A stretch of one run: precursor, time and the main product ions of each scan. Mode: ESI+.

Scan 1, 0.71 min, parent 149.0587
mz        height
-------------------
51.027    63
65.041    372
77.040    624
80.028    19
93.035    212
105.034   785
121.029   408
121.065   30
149.059   1000

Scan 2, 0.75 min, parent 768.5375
mz        height
-------------------
376.259   1000
393.286   662
453.167   26
454.171   37
751.506   142
768.536   311

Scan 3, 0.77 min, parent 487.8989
mz        height
-------------------
58.068    21
140.143   67
235.166   9
263.736   29
300.278   409
300.779   22
302.180   13
321.277   40
347.293   18
348.284   21
348.302   8
373.308   11
374.292   14
376.260   199
460.413   279
461.407   9
486.339   25
487.901   1000

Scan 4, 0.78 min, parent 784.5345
mz        height
-------------------
308.194   36
370.295   49
376.259   1000
392.254   324
393.285   716
398.247   38
409.286   69
460.411   31
599.537   26
767.449   23
767.482   63
767.505   47
767.531   43
784.538   397

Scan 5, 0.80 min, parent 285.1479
mz        height
-------------------
88.112    14
93.035    16
107.050   165
121.030   93
127.106   21
135.045   169
135.079   126
142.086   8
145.063   11
149.059   58
157.120   14
163.075   350
165.069   49
181.019   19
183.079   34
201.122   10
207.138   9
207.176   31
211.071   27
211.106   11
239.111   22
239.140   23
249.217   18
267.144   40
267.205   16
267.225   10
268.205   29
285.147   1000

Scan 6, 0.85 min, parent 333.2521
mz        height
-------------------
57.073    13
95.087    14
106.038   11
149.059   122
150.064   101
166.121   10
178.158   12
191.184   20
192.180   28
193.136   13
207.031   10
208.036   11
223.058   14
224.068   14
232.170   10
249.197   32
250.184   19
259.184   22
273.078   12
273.099   10
277.197   16
282.057   17
284.201   11
315.237   11
316.122   41
316.138   13
316.215   13
333.253   1000

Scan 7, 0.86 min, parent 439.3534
mz        height
-------------------
58.067    44
140.144   74
263.732   36
279.096   22
300.276   1000
300.774   30
321.287   21
347.286   20
348.287   44
373.302   20
439.354   148

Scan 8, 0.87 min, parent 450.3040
mz        height
-------------------
59.062    84
74.098    26
98.981    15
119.085   200
140.145   18
157.083   17
300.280   61
300.774   16
300.785   30
301.268   12
323.210   12
352.109   12
368.139   22
369.234   16
373.281   13
376.256   13
392.232   23
392.283   16
409.098   21
415.240   51
415.277   35
415.306   17
418.303   14
432.890   81
433.177   541
433.246   50
450.308   1000

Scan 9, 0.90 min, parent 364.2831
mz        height
-------------------
88.113    613
91.056    38
107.048   26
111.082   13
163.113   103
164.079   24
165.068   32
165.084   24
181.098   17
229.141   19
262.216   40
301.178   43
329.162   45
329.245   44
346.165   23
347.133   35
347.148   35
347.191   92
347.237   69
347.252   104
347.278   35
364.285   1000

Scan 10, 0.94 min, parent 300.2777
mz        height
-------------------
55.059    5
58.068    171
81.071    5
84.082    6
123.119   10
139.071   7
140.144   183
153.093   5
179.106   5
199.111   5
209.151   64
227.188   7
235.168   75
259.168   14
261.177   15
263.733   61
264.233   6
265.218   21
275.197   28
282.246   10
282.281   7
283.183   6
283.228   21
300.278   1000

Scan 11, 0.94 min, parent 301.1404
mz        height
-------------------
58.068    105
59.072    10
140.143   83
141.149   36
171.125   6
180.976   14
209.152   28
210.154   13
235.166   22
236.173   21
240.233   13
245.060   5
261.190   5
263.738   6
264.233   24
275.199   11
276.201   9
284.159   7
284.255   5
284.299   10
301.141   1000

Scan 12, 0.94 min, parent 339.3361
mz        height
-------------------
58.067    44
59.063    10
60.086    6
84.084    7
98.974    7
140.144   111
147.085   8
149.062   11
149.094   22
158.997   13
172.119   6
181.151   6
189.133   5
219.021   21
226.214   6
227.081   13
256.965   30
257.204   8
279.235   10
298.160   13
307.231   9
321.192   8
321.241   29
321.264   9
322.178   6
322.263   8
339.335   1000

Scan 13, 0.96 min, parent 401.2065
mz        height
-------------------
59.063    553
88.115    23
240.141   18
341.090   14
384.327   18
401.207   1000

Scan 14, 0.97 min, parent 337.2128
mz        height
-------------------
59.062    944
135.073   20
149.059   25
159.080   35
161.096   36
187.070   36
187.115   32
278.179   22
279.094   74
279.179   24
295.189   25
309.151   26
319.231   73
319.255   21
319.263   23
320.245   21
337.216   1000

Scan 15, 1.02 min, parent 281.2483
mz        height
-------------------
65.041    20
84.080    22
121.029   32
122.032   38
123.032   22
123.117   28
127.071   20
149.022   543
149.060   21
150.026   829
151.028   1000
167.093   20
169.116   26
205.086   42
206.089   73
207.090   182
225.149   27
263.150   23
263.201   48
281.246   229

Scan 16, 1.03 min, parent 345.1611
mz        height
-------------------
59.061    79
106.037   106
152.063   101
163.076   384
164.077   132
164.098   132
165.081   224
201.082   117
201.132   87
215.024   121
217.190   151
234.040   126
254.223   66
262.980   100
262.996   250
285.166   417
295.234   106
296.226   283
303.160   72
304.148   179
310.267   271
315.012   109
327.224   335
328.079   1000
328.097   564
328.163   218
328.200   74
328.253   261

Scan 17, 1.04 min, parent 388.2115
mz        height
-------------------
71.088    51
74.100    31
83.088    44
88.108    34
88.116    68
89.062    34
91.052    35
111.044   38
129.055   177
129.065   41
133.085   56
147.064   170
163.075   201
177.114   81
241.181   57
259.195   137
328.072   88
328.254   44
330.264   44
346.995   45
353.272   159
370.230   93
370.322   47
371.218   152
371.247   70
371.304   105
371.325   347
388.206   1000

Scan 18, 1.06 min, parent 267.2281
mz        height
-------------------
80.976    52
98.985    1000
109.104   24
155.047   264
211.110   209
231.212   35
249.217   30
267.227   94

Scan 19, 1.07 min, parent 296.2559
mz        height
-------------------
121.029   32
149.024   1000
205.086   166
279.160   241
296.257   327

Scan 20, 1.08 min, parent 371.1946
mz        height
-------------------
59.063    821
102.132   29
111.044   45
124.120   23
128.954   19
129.055   54
136.123   19
169.102   21
178.123   41
178.157   92
191.166   62
234.185   89
248.141   26
266.992   20
268.264   820
269.209   20
275.282   58
311.036   36
313.295   102
325.142   67
328.254   67
329.280   30
330.272   30
330.291   22
353.210   46
353.294   39
354.275   70
371.199   1000

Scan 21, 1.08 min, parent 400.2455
mz        height
-------------------
57.075    32
59.061    22
88.113    1000
133.068   27
149.061   21
199.073   78
200.078   65
233.118   40
299.160   160
300.167   230
333.242   37
340.269   37
341.256   38
347.300   22
351.250   27
356.277   22
365.269   22
365.321   33
382.306   43
383.223   23
383.315   51

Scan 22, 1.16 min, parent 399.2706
mz        height
-------------------
57.072    56
83.087    22
85.030    36
98.985    29
101.097   81
124.999   21
143.010   52
199.073   607
225.090   21
243.099   28
299.162   1000
317.116   44
338.966   28

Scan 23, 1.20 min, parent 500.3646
mz        height
-------------------
59.067    15
60.082    11
102.128   399
274.283   8
359.295   28
374.979   19
399.264   20
483.346   22
500.368   1000

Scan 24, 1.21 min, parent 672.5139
mz        height
-------------------
274.274   1000
543.187   25
590.325   47
655.316   186
672.524   174

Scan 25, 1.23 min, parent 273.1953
mz        height
-------------------
59.064    35
87.046    49
93.076    38
109.108   33
121.033   35
133.100   66
151.111   132
157.101   62
185.099   51
189.132   65
197.130   97
199.108   33
211.117   55
212.152   112
212.246   35
213.239   199
214.149   35
215.147   51
225.128   216
226.140   60
227.180   91
231.137   63
240.150   211
255.174   1000
255.213   66
256.145   51
256.224   54
256.240   47

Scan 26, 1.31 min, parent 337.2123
mz        height
-------------------
59.063    1000
135.083   30
215.142   29
255.136   25
279.089   47
296.232   55
319.267   26
337.212   799

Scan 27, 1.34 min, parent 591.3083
mz        height
-------------------
59.062    49
88.113    29
133.085   35
165.090   20
177.112   27
201.131   48
221.135   17
247.200   16
248.203   27
291.231   49
292.235   40
304.200   31
313.229   17
335.264   19
336.257   19
448.256   31
504.320   43
532.248   21
573.407   77
574.399   408
589.535   15
589.557   18
591.306   1000

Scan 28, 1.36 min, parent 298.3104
mz        height
-------------------
55.057    15
57.072    12
69.071    13
79.056    12
81.071    12
93.069    11
109.099   16
121.100   12
123.117   25
149.021   34
149.130   12
150.026   49
151.026   52
196.916   21
206.084   11
207.089   17
245.223   30
250.260   25
256.967   52
262.252   22
263.201   11
263.236   22
270.284   14
280.263   277
281.167   21
281.182   20
281.250   66
298.311   1000

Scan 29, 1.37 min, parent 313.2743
mz        height
-------------------
59.063    30
91.055    989
107.049   21
116.059   32
121.029   309
135.083   41
149.023   1000
149.060   710
173.028   55
191.069   69
191.101   32
191.112   37
205.086   424
239.065   89
255.247   58
257.147   37
285.296   34
295.221   40
295.274   71
295.300   23
296.172   29
313.272   213

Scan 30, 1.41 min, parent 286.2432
mz        height
-------------------
59.064    62
95.087    9
127.108   9
135.116   11
142.080   17
157.099   10
159.112   12
168.090   16
170.104   11
183.114   13
184.116   11
184.129   15
185.127   39
199.145   12
212.147   12
223.205   11
233.232   17
241.195   31
251.201   37
251.239   21
256.198   26
268.262   43
268.305   24
269.188   12
269.213   51
269.248   111
270.210   12
286.244   1000

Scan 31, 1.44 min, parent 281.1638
mz        height
-------------------
65.039    23
121.030   21
122.034   51
123.036   35
149.022   551
150.026   799
151.028   1000
197.104   22
205.083   44
206.090   80
207.093   183
221.019   21
245.232   27
263.236   49
281.167   295

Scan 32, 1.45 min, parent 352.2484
mz        height
-------------------
59.066    49
74.098    570
88.109    60
95.086    27
109.100   29
135.111   32
137.136   43
149.067   140
149.099   34
150.066   45
175.105   49
184.110   25
202.130   13
203.143   39
229.130   194
230.128   56
251.185   29
252.103   58
252.170   15
269.160   23
316.273   33
317.257   33
334.236   17
334.321   50
335.196   67
335.286   227
352.245   1000

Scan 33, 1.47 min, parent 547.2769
mz        height
-------------------
59.063    74
89.061    20
119.085   14
121.065   13
125.000   8
133.086   19
134.093   14
147.083   9
165.095   13
166.097   8
184.071   87
247.204   26
248.216   12
291.231   29
292.237   9
292.246   15
336.273   8
403.227   24
403.243   10
404.233   64
487.189   9
489.229   17
529.374   36
529.400   12
530.332   12
530.375   317
545.626   14
547.279   1000

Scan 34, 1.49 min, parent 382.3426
mz        height
-------------------
58.068    23
59.064    324
88.114    14
102.128   29
103.129   28
104.070   10
104.089   7
119.084   7
121.027   7
123.113   15
140.146   62
141.143   12
213.132   20
217.963   15
252.048   16
301.148   68
305.237   18
322.142   12
337.138   31
340.208   25
347.261   38
347.302   13
365.209   29
365.294   80
365.334   7
382.347   1000

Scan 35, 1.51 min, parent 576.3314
mz        height
-------------------
88.113    212
133.086   42
177.112   50
280.165   33
281.154   30
281.174   18
283.174   30
298.307   44
321.285   42
413.294   37
479.393   416
496.414   784
516.014   16
518.323   107
559.376   81
576.334   1000

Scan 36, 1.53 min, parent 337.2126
mz        height
-------------------
59.063    927
107.051   30
116.051   28
135.081   60
147.080   23
149.089   27
159.080   38
163.110   65
172.115   29
187.111   39
215.144   66
279.090   49
308.180   26
337.212   1000

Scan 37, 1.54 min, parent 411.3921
mz        height
-------------------
57.072    33
59.065    271
88.113    156
117.089   19
121.028   29
133.089   31
149.057   142
149.071   32
180.183   12
208.167   51
210.196   26
215.148   26
261.198   86
327.168   64
350.983   50
351.189   17
355.236   67
393.228   263
393.256   35
393.360   35
393.389   140
394.329   519
411.392   1000

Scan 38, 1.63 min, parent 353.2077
mz        height
-------------------
74.100    50
75.100    18
107.048   33
121.028   110
133.063   29
135.081   100
147.080   78
149.058   260
149.100   35
151.080   20
153.025   27
161.095   36
173.101   19
175.107   85
189.126   129
203.147   55
231.143   57
252.130   19
255.140   47
267.133   36
283.124   33
293.178   362
294.186   21
335.199   18
335.298   69
338.261   27
338.279   41
353.211   1000

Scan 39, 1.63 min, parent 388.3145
mz        height
-------------------
59.064    303
59.075    64
88.116    214
89.069    62
101.056   108
111.042   238
129.055   387
147.067   181
177.124   88
241.180   193
249.190   52
259.186   160
269.248   81
307.224   116
321.266   89
328.089   90
330.330   90
339.263   91
339.293   244
352.377   124
353.257   124
353.301   47
355.086   94
371.190   96
371.230   351
371.277   184
371.312   1000
371.348   96

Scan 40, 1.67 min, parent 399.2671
mz        height
-------------------
55.057    52
59.062    525
83.085    48
88.113    197
89.111    49
98.063    52
101.097   35
118.120   57
145.059   63
149.062   128
173.096   69
199.072   308
237.167   81
256.950   140
296.291   1000
298.175   181
299.168   429
317.116   657
317.140   93
336.320   96
338.968   583
341.273   129
355.258   33
364.222   133
364.338   133
381.295   170
381.311   102
382.294   136

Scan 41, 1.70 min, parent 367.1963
mz        height
-------------------
88.074    16
88.112    447
89.116    146
119.019   10
121.032   17
151.005   12
203.109   10
218.061   10
255.136   13
269.149   14
280.098   12
280.270   15
301.134   18
307.167   15
307.223   15
322.307   34
322.326   9
332.241   10
349.273   23
349.315   36
367.194   1000

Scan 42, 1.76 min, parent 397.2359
mz        height
-------------------
55.057    44
59.070    76
88.115    74
107.046   82
109.105   41
119.028   54
121.028   195
131.081   90
133.064   91
149.060   1000
159.076   112
163.077   151
163.110   76
191.105   579
201.132   56
203.145   56
215.134   261
219.138   995
219.164   175
233.161   301
271.016   130
295.167   237
308.258   173
351.202   333
353.201   74
379.238   77
379.304   154
380.317   385

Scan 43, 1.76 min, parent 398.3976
mz        height
-------------------
59.061    180
88.111    1000
95.088    111
121.100   100
122.034   101
123.116   101
149.058   380
149.125   111
163.108   117
163.145   87
167.139   177
201.130   129
219.148   135
220.142   423
284.297   154
336.369   167
340.213   168
340.306   126
340.330   358
352.202   300
363.240   87
363.268   130
363.289   130
363.330   652
380.255   178
380.335   445
380.347   178
381.326   846

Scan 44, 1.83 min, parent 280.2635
mz        height
-------------------
121.029   43
122.032   35
149.023   995
150.026   1000
205.086   65
206.089   189
280.263   27

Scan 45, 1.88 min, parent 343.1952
mz        height
-------------------
139.000   21
163.077   64
282.279   1000
301.132   33
301.152   33
302.145   326
325.335   34
326.305   285
343.196   674

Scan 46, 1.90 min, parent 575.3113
mz        height
-------------------
59.062    73
149.023   70
150.024   7
150.032   12
205.087   42
205.101   6
206.091   43
279.162   125
280.163   94
280.275   9
297.179   9
297.234   26
297.246   17
301.153   17
575.315   1000

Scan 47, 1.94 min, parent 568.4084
mz        height
-------------------
104.107   24
184.073   123
492.345   74
510.356   1000
568.408   148

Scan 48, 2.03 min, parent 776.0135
mz        height
-------------------
104.107   30
184.073   56
473.264   175
492.346   53
510.357   685
511.362   21
532.339   1000
533.343   40
776.016   387

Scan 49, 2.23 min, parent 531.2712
mz        height
-------------------
59.063    6
91.059    8
117.068   6
119.085   266
133.065   59
135.081   6
235.152   18
253.146   6
261.114   15
263.130   41
277.105   18
295.118   16
307.118   26
397.201   52
411.190   50
430.146   6
471.299   6
472.288   10
513.323   8
531.276   1000

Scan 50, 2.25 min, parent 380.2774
mz        height
-------------------
81.019    53
94.026    26
102.128   316
108.039   17
149.020   19
150.084   29
164.102   23
178.117   32
192.135   75
193.144   314
205.084   34
221.146   31
221.172   42
222.146   461
233.078   22
238.142   113
250.178   66
251.048   97
251.089   30
266.172   33
279.213   88
334.277   163
339.267   25
363.216   18
363.300   37
378.247   22
378.266   132
380.279   1000

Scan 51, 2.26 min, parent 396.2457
mz        height
-------------------
269.229   39
287.235   77
295.194   1000
313.205   24
336.221   48
355.217   161
379.281   104

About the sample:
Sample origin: Mus musculus
Treatment: control diet
Time: 24 weeks of age
Material: dorsal root ganglia
Strain: C57BL/6
Dataset: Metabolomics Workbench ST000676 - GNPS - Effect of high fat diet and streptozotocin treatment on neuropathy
